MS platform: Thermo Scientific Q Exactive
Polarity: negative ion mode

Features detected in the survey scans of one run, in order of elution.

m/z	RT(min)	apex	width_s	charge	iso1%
369.301	4.04	8.9e5	3	1	25
187.061	4.04	6.7e5	11	-	-
335.127	4.04	6.0e5	4	-	-
766.541	4.04	4.7e5	5	1	47
307.096	4.04	4.6e5	5	-	-
383.317	4.04	4.6e5	3	-	-
99.045	4.04	4.2e5	8	-	-
251.069	4.04	3.7e5	5	-	-
319.132	4.04	3.6e5	3	-	-
337.107	4.04	3.5e5	4	-	-
267.064	4.04	3.4e5	4	-	-
868.563	4.04	3.2e5	9	1	55
217.072	4.04	3.1e5	16	-	-
339.086	4.04	3.1e5	4	-	-
226.122	4.04	3.0e5	4	-	-
159.030	4.04	2.4e5	28	-	-
83.050	4.04	2.2e5	35	-	-
371.172	4.04	2.1e5	5	-	-
393.169	4.04	2.1e5	5	-	-
327.255	4.04	2.1e5	4	-	-
139.077	4.04	2.0e5	5	-	-
385.296	4.04	2.0e5	4	-	-
840.532	4.04	1.6e6	8	1	54
864.576	4.04	1.3e6	4	1	56
185.118	4.04	1.3e6	4	-	-
844.565	4.04	1.1e6	10	1	54
334.252	4.04	7.1e5	5	1	20
279.101	4.04	6.5e5	4	-	-
101.061	4.04	6.5e5	105	-	-
738.509	4.04	6.4e5	6	-	-
293.080	4.04	6.2e5	4	-	-
293.117	4.04	4.4e5	4	-	-
173.082	4.04	3.7e5	5	-	-
269.080	4.04	3.4e5	8	-	-
351.122	4.04	3.4e5	4	-	-
281.080	4.04	2.7e5	5	-	-
864.532	4.04	2.7e5	6	-	-
299.127	4.04	2.6e5	3	-	-
365.137	4.04	2.5e5	4	-	-
844.608	4.04	2.2e5	4	-	-
111.045	4.04	2.1e5	9	-	-
355.110	4.04	2.0e5	3	-	-
814.517	4.04	2.0e5	8	-	-
816.576	4.05	9.5e5	6	1	40
333.111	4.05	7.4e5	5	1	20
201.077	4.05	5.4e5	12	-	-
199.098	4.05	5.1e5	7	-	-
136.077	4.05	3.8e5	4	-	-
251.038	4.05	2.2e5	4	-	-
97.066	4.05	8.1e5	7	-	-
117.056	4.05	2.3e5	33	-	-
328.485	4.06	4.6e5	6	-	-
143.035	4.06	2.7e5	14	-	-
171.103	4.06	1.2e6	13	-	-
159.066	4.06	8.1e5	7	-	-
147.066	4.06	2.0e5	10	-	-
461.991	4.07	2.5e5	5	-	-
383.485	4.07	2.1e5	6	-	-
313.100	4.07	7.0e5	5	1	13
357.982	4.07	2.9e5	6	-	-
331.480	4.07	2.6e5	6	-	-
382.486	4.07	2.3e5	6	-	-
330.482	4.08	4.3e5	6	-	-
327.486	4.08	2.5e5	6	-	-
145.014	4.09	4.2e5	17	-	-
135.895	4.09	2.0e5	7	-	-
121.041	4.10	2.0e5	13	-	-
426.186	4.10	3.5e5	12	1	25
792.533	4.13	1.6e6	9	1	48
181.062	4.14	2.5e5	12	-	-
71.014	4.15	1.5e6	29	1	5
406.422	4.15	3.7e5	9	1	27
820.567	4.15	3.1e5	10	-	-
532.127	4.15	3.0e5	32	-	-
378.132	4.16	4.3e5	26	-	-
409.178	4.16	2.2e5	25	-	-
531.124	4.16	9.9e5	32	-	-
586.125	4.16	4.2e5	31	-	-
405.914	4.16	3.1e5	7	-	-
405.907	4.17	5.3e5	9	-	-
159.067	4.17	4.0e5	2	-	-
848.522	4.17	2.0e5	7	1	41
849.319	4.17	6.7e5	11	1	62
406.430	4.17	5.4e5	9	-	-
885.295	4.17	2.9e5	10	1	71
406.437	4.19	2.8e5	8	-	-
533.121	4.20	1.0e6	32	-	-
478.121	4.20	9.6e5	29	1	27
974.275	4.20	2.3e5	25	-	-
976.273	4.20	2.8e5	13	-	-
145.051	4.21	3.7e5	33	-	-
218.104	4.21	3.5e5	33	-	-
535.118	4.22	3.2e5	32	-	-
119.017	4.25	2.1e5	53	-	-
141.017	4.26	1.3e6	59	-	-
405.902	4.28	3.7e5	2	1	28
106.041	4.28	6.6e5	1	-	-
885.550	4.28	2.9e5	23	-	-
406.424	4.33	3.1e5	4	-	-
106.041	4.34	4.3e5	2	-	-
588.122	4.40	2.0e5	31	-	-
405.907	4.43	4.1e5	10	-	-
254.982	4.45	2.0e5	29	-	-
332.059	4.46	2.2e5	25	-	-
534.124	4.48	3.0e5	31	-	-
584.127	4.49	2.9e5	31	-	-
405.904	4.49	3.9e5	9	1	27
106.041	4.50	6.3e5	1	-	-
406.437	4.50	2.1e5	3	1	25
330.919	4.71	2.7e5	108	-	-
106.041	4.78	2.4e5	2	-	-
106.041	4.87	2.6e5	1	-	-
106.041	5.21	4.2e5	2	-	-
106.041	5.38	2.5e5	3	-	-
127.017	5.48	2.2e5	17	-	-
106.041	5.51	2.1e5	4	-	-
127.017	5.70	2.4e5	25	-	-
514.285	5.77	3.4e5	52	-	-
885.550	5.89	2.6e5	58	-	-
623.997	6.15	2.8e5	6	-	-
694.002	6.20	4.7e5	69	-	-
461.658	6.25	2.1e5	11	-	-
836.676	6.29	3.8e5	54	-	-
410.652	6.34	2.3e5	23	-	-
443.991	6.36	3.8e5	38	-	-
518.989	6.36	2.2e5	54	-	-
496.328	6.37	2.3e5	45	-	-
411.318	6.37	2.2e5	9	-	-
501.654	6.41	2.5e5	31	-	-
409.321	6.42	3.0e5	45	-	-
498.325	6.43	8.0e5	74	-	-
640.333	6.43	2.0e5	34	-	-
587.329	6.46	2.4e5	29	-	-
693.336	6.47	3.6e5	45	-	-
331.480	6.47	1.0e6	116	-	-
98.949	6.48	2.6e5	32	-	-
106.041	6.51	2.3e5	4	-	-
642.996	6.51	2.0e5	30	-	-
445.988	6.52	4.7e5	61	-	-
553.991	6.52	2.7e5	16	-	-
803.337	6.55	2.2e5	23	-	-
606.994	6.59	2.3e5	18	-	-
516.658	6.60	4.6e5	69	-	-
463.655	6.60	3.0e5	52	-	-
732.000	6.60	2.0e5	10	-	-
840.004	6.61	3.5e5	79	1	30
481.323	6.64	3.8e5	18	-	-
333.477	6.64	2.0e5	43	-	-
385.482	6.65	3.4e5	96	-	-
552.660	6.66	4.2e5	53	-	-
499.657	6.66	7.7e5	78	-	-
802.671	6.66	2.4e5	4	-	-
359.979	6.67	2.2e5	55	-	-
127.017	6.67	3.2e5	64	-	-
428.320	6.69	4.4e5	64	-	-
497.660	6.69	6.2e5	75	-	-
513.996	6.69	3.2e5	72	-	-
380.489	6.69	3.2e5	71	-	-
641.664	6.69	2.8e5	50	-	-
515.993	6.70	8.5e5	97	-	-
783.672	6.70	3.3e5	13	-	-
783.007	6.70	3.2e5	64	-	-
425.657	6.70	2.4e5	35	-	-
767.336	6.70	2.1e5	21	-	-
518.656	6.70	2.1e5	20	-	-
605.663	6.70	2.0e5	32	-	-
427.654	6.71	5.5e5	70	-	-
463.988	6.72	9.2e5	102	-	-
694.668	6.72	5.0e5	79	-	-
553.325	6.72	3.9e5	13	-	-
785.004	6.72	3.5e5	61	-	-
515.327	6.72	3.5e5	12	-	-
835.344	6.72	2.5e5	54	-	-
839.338	6.73	3.1e5	57	-	-
500.322	6.73	6.7e5	63	-	-
944.013	6.73	2.3e5	33	2	63
482.654	6.73	2.2e5	41	-	-
426.988	6.74	5.6e5	21	-	-
517.324	6.74	4.1e5	35	-	-
802.005	6.74	2.6e5	21	-	-
838.007	6.74	7.3e5	54	-	-
479.992	6.74	2.8e5	16	-	-
550.662	6.74	2.7e5	17	-	-
838.672	6.75	3.9e5	72	-	-
837.008	6.75	3.1e5	16	-	-
658.666	6.75	2.7e5	10	-	-
692.670	6.75	2.6e5	10	-	-
800.674	6.75	2.2e5	34	-	-
695.999	6.76	5.1e5	47	-	-
837.341	6.76	4.8e5	48	-	-
696.665	6.76	4.3e5	59	-	-
839.005	6.76	2.6e5	18	-	-
498.991	6.77	9.0e5	77	-	-
480.657	6.77	4.0e5	26	-	-
551.328	6.77	3.7e5	17	-	-
784.338	6.77	3.2e5	22	-	-
514.994	6.77	2.9e5	42	-	-
447.319	6.77	2.7e5	50	-	-
464.987	6.78	1.2e6	106	-	-
517.990	6.78	7.3e5	80	-	-
410.985	6.78	6.4e5	92	-	-
445.322	6.78	4.9e5	52	-	-
496.994	6.78	4.6e5	51	-	-
428.985	6.78	4.5e5	33	-	-
487.494	6.78	3.7e5	86	-	-
462.324	6.78	3.0e5	10	-	-
481.989	6.78	2.9e5	52	-	-
408.655	6.78	2.5e5	32	-	-
640.998	6.78	2.4e5	13	-	-
677.000	6.78	2.4e5	4	-	-
479.326	6.78	2.3e5	8	-	-
766.670	6.78	2.1e5	30	-	-
327.486	6.78	9.6e5	108	-	-
305.977	6.78	8.0e5	103	-	-
490.490	6.78	6.9e5	101	-	-
695.333	6.78	5.9e5	57	1	15
642.330	6.78	2.7e5	17	-	-
429.651	6.78	2.6e5	11	-	-
659.332	6.78	2.6e5	17	-	-
443.325	6.78	2.1e5	30	-	-
446.653	6.79	3.7e5	48	-	-
659.998	6.79	2.6e5	16	-	-
542.494	6.79	2.3e5	20	-	-
514.661	6.79	2.0e5	24	-	-
461.991	6.80	8.2e5	101	-	-
353.988	6.80	7.0e5	106	-	-
836.010	6.80	4.7e5	62	-	-
500.988	6.80	4.0e5	19	-	-
108.920	6.80	1.4e6	109	-	-
384.484	6.80	6.3e5	98	-	-
491.488	6.80	5.8e5	104	-	-
492.487	6.80	3.4e5	63	-	-
785.670	6.80	2.7e5	47	-	-
801.340	6.80	2.5e5	24	-	-
782.341	6.80	2.3e5	10	-	-
766.004	6.80	2.2e5	10	-	-
786.336	6.80	2.0e5	6	-	-
697.330	6.82	3.0e5	24	-	-
551.994	6.83	4.0e5	54	-	-
730.003	6.83	2.7e5	10	-	-
488.493	6.83	5.7e5	100	-	-
332.479	6.83	4.8e5	102	-	-
426.323	6.84	3.7e5	72	-	-
241.031	6.84	2.6e5	13	-	-
885.550	6.84	2.4e5	5	1	54
110.917	6.85	4.9e5	100	-	-
806.499	6.86	3.2e5	6	-	-
277.478	6.86	2.9e5	63	-	-
296.617	6.86	2.5e5	4	-	-
488.247	6.86	2.3e5	4	-	-
466.294	6.86	2.3e5	4	-	-
834.529	6.86	2.2e5	7	1	63
582.378	6.87	6.9e5	4	1	36
444.656	6.87	4.4e5	67	-	-
504.310	6.87	3.0e5	5	-	-
100.004	6.87	2.9e5	8	-	-
514.285	6.87	1.2e6	4	1	31
478.295	6.87	6.4e5	4	1	30
544.318	6.87	4.9e5	4	1	29
528.309	6.87	4.8e5	5	1	30
275.481	6.87	4.3e5	68	-	-
457.237	6.87	2.5e5	4	-	-
933.534	6.87	2.5e5	4	1	58
410.201	6.87	2.3e5	4	-	-
383.485	6.88	9.0e5	102	-	-
476.279	6.88	8.7e5	4	1	27
192.067	6.88	3.8e5	6	-	-
604.318	6.88	3.4e5	4	1	57
810.530	6.88	3.3e5	6	-	-
568.268	6.88	3.3e5	3	-	-
496.248	6.88	2.4e5	3	-	-
437.268	6.88	2.3e5	4	-	-
951.544	6.88	2.0e5	4	-	-
524.300	6.88	1.5e6	5	1	30
411.984	6.88	7.8e5	97	-	-
435.490	6.88	6.4e5	95	-	-
302.982	6.88	6.2e5	74	-	-
496.269	6.88	5.7e5	5	1	32
508.340	6.88	5.7e5	4	1	26
605.301	6.88	4.6e5	4	1	40
465.985	6.88	3.9e5	93	-	-
300.985	6.88	3.3e5	59	-	-
231.078	6.88	3.2e5	5	-	-
409.236	6.88	2.8e5	5	-	-
464.321	6.88	2.6e5	27	-	-
439.484	6.88	2.4e5	74	-	-
412.982	6.88	2.2e5	62	-	-
949.530	6.88	2.2e5	4	-	-
606.330	6.88	2.1e5	21	-	-
433.236	6.88	2.1e5	5	-	-
382.487	6.89	9.0e5	106	-	-
571.289	6.89	4.4e5	5	1	34
276.480	6.89	4.4e5	72	-	-
352.989	6.89	4.2e5	94	-	-
462.287	6.89	3.2e5	5	1	36
229.108	6.89	2.8e5	8	-	-
582.308	6.89	2.7e5	5	-	-
543.493	6.89	2.7e5	56	-	-
405.993	6.89	2.6e5	65	-	-
319.177	6.89	2.4e5	4	-	-
313.239	6.89	2.3e5	4	-	-
587.996	6.89	2.2e5	2	-	-
70.965	6.89	2.1e5	34	-	-
643.290	6.89	2.0e5	3	-	-
315.218	6.89	2.0e5	7	-	-
216.981	6.89	5.3e5	14	-	-
274.483	6.89	3.0e5	38	-	-
528.286	6.89	2.3e5	4	-	-
215.093	6.90	9.5e5	13	1	13
127.944	6.90	8.7e5	92	-	-
408.988	6.90	8.0e5	96	-	-
299.223	6.90	4.3e5	5	-	-
305.161	6.90	4.2e5	4	-	-
146.967	6.90	4.2e5	107	-	-
304.979	6.90	2.6e5	34	-	-
271.192	6.90	2.0e5	16	-	-
287.114	6.90	1.9e5	6	-	-
246.982	6.91	1.3e6	113	-	-
436.488	6.91	6.9e5	106	-	-
285.207	6.91	6.3e5	7	-	-
466.984	6.91	4.5e5	103	-	-
252.974	6.91	4.5e5	103	-	-
438.485	6.91	4.4e5	79	-	-
516.991	6.91	4.3e5	79	-	-
434.491	6.91	4.1e5	87	-	-
597.495	6.91	2.2e5	71	-	-
598.494	6.91	2.1e5	9	-	-
250.977	6.91	1.5e6	108	-	-
409.987	6.91	1.5e6	95	-	-
299.986	6.91	1.1e6	120	-	-
407.990	6.91	9.9e5	101	-	-
178.051	6.91	9.6e5	6	-	-
91.967	6.91	8.9e5	101	-	-
489.491	6.91	7.4e5	103	-	-
381.488	6.91	6.7e5	101	-	-
437.487	6.91	6.7e5	75	-	-
231.087	6.91	5.5e5	19	-	-
201.077	6.91	4.4e5	19	-	-
406.991	6.91	3.4e5	8	-	-
519.987	6.91	2.8e5	6	-	-
213.077	6.91	2.4e5	18	-	-
458.996	6.91	2.3e5	94	-	-
241.108	6.91	2.2e5	22	-	-
106.923	6.92	1.5e6	104	-	-
357.982	6.92	1.1e6	110	-	-
358.980	6.92	8.3e5	93	-	-
326.488	6.92	2.7e5	88	-	-
251.069	6.92	2.5e5	9	-	-
782.340	6.92	2.5e5	5	-	-
568.996	6.92	2.3e5	36	-	-
245.103	6.92	2.0e5	19	-	-
301.202	6.92	2.0e5	8	-	-
460.993	6.92	1.0e6	103	-	-
203.043	6.92	3.8e5	33	-	-
199.970	6.93	1.0e6	123	-	-
103.023	6.93	3.3e5	20	-	-
172.098	6.93	2.7e5	10	-	-
413.981	6.93	2.6e5	29	-	-
544.491	6.93	2.6e5	26	-	-
223.038	6.94	2.4e5	11	-	-
158.082	6.94	8.9e5	20	-	-
145.070	6.94	4.2e5	20	-	-
291.210	6.94	2.9e5	47	-	-
319.241	6.95	4.4e5	45	-	-
596.496	6.95	2.2e5	76	-	-
159.025	6.95	2.9e5	10	-	-
108.029	6.96	1.4e6	14	-	-
102.020	6.96	3.1e5	14	-	-
131.035	6.98	9.8e5	16	-	-
71.014	6.98	8.6e5	17	-	-
88.004	6.98	7.3e5	22	-	-
200.932	6.98	2.2e5	11	-	-
198.954	6.98	4.2e5	12	-	-
144.030	7.00	5.9e5	15	-	-
110.899	7.02	2.0e5	15	-	-
159.086	7.03	7.8e5	38	-	-
144.067	7.03	3.8e5	20	-	-
148.864	7.03	2.6e5	9	-	-
116.035	7.03	5.8e5	23	1	13
100.040	7.03	2.1e5	14	-	-
252.942	7.04	3.1e5	10	-	-
144.870	7.04	7.9e5	10	-	-
146.867	7.04	7.5e5	10	-	-
159.066	7.04	6.4e5	28	-	-
187.098	7.04	4.2e5	30	-	-
330.919	7.04	4.1e5	11	1	30
132.954	7.04	3.1e5	71	-	-
312.909	7.04	2.1e5	9	-	-
96.922	7.05	8.7e5	15	-	-
127.040	7.05	5.9e5	28	-	-
117.056	7.05	3.4e5	35	-	-
108.902	7.05	2.8e5	14	-	-
74.025	7.05	2.0e5	7	-	-
87.009	7.05	1.4e6	49	-	-
157.051	7.05	3.0e5	24	-	-
77.015	7.06	8.0e5	23	-	-
99.009	7.06	5.4e5	10	-	-
210.932	7.06	4.3e5	5	-	-
171.066	7.06	2.8e5	24	-	-
168.914	7.06	2.0e5	14	-	-
